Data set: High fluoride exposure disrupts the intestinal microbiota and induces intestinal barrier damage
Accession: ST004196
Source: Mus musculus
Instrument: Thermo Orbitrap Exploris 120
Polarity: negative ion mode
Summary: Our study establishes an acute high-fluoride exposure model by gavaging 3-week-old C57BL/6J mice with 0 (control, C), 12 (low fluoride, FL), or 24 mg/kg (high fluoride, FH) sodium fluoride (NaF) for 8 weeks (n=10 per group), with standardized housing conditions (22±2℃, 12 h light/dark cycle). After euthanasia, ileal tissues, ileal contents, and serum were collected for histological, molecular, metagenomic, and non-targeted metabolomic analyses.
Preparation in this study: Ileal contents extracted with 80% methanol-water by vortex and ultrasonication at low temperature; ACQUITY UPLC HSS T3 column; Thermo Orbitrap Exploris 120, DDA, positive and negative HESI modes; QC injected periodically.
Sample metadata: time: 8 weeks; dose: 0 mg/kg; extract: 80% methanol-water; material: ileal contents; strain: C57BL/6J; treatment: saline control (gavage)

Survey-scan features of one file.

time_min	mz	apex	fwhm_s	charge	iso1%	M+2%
3.61	247.1182	1.2e6	2	1	16	-
3.61	406.1530	5.3e5	3	-	-	-
3.61	308.1167	2.1e6	3	1	14	-
3.61	411.2380	9.3e5	2	1	28	-
3.61	244.5621	8.7e5	7	-	-	-
3.61	294.1374	5.7e5	4	-	-	-
3.61	277.1554	5.5e5	2	1	21	-
3.62	287.0556	3.4e6	2	1	16	-
3.62	377.1960	2.8e6	3	1	26	-
3.62	403.1535	2.3e6	2	1	19	-
3.62	337.6462	1.4e6	3	2	30	-
3.62	376.1789	9.1e5	4	1	24	33
3.62	213.9634	8.5e5	8	-	-	-
3.62	350.0507	8.2e5	2	1	21	-
3.62	436.1062	7.6e5	3	1	23	-
3.62	240.1237	6.2e5	2	-	-	-
3.62	229.1441	5.6e5	2	-	-	-
3.62	228.1237	1.2e6	2	1	13	-
3.62	676.2998	6.1e5	3	1	35	-
3.62	399.0388	5.5e5	3	-	-	-
3.63	379.0959	2.0e6	3	1	20	-
3.63	172.0975	7.4e5	2	-	-	-
3.63	527.2495	7.0e5	3	-	-	-
3.63	187.8606	5.6e5	16	-	-	-
3.63	375.1079	5.4e5	2	1	27	-
3.63	591.1136	5.2e5	4	1	31	-
3.63	663.1742	2.2e6	7	1	35	13
3.63	395.0796	2.1e6	3	1	20	-
3.63	244.1186	1.5e6	2	1	15	-
3.63	681.1847	1.0e6	7	1	37	13
3.63	274.1291	9.9e5	2	1	14	-
3.63	289.0349	5.8e5	2	-	-	-
3.64	162.8387	1.4e6	15	-	-	-
3.64	539.2489	9.5e5	4	1	39	-
3.64	125.0605	1.5e6	2	1	8	-
3.64	169.0503	7.3e5	2	-	-	-
3.64	223.9887	6.1e5	10	-	-	-
3.65	171.0659	2.3e6	2	1	8	-
3.65	541.2648	1.8e6	2	1	31	-
3.65	481.2437	1.2e6	3	1	28	-
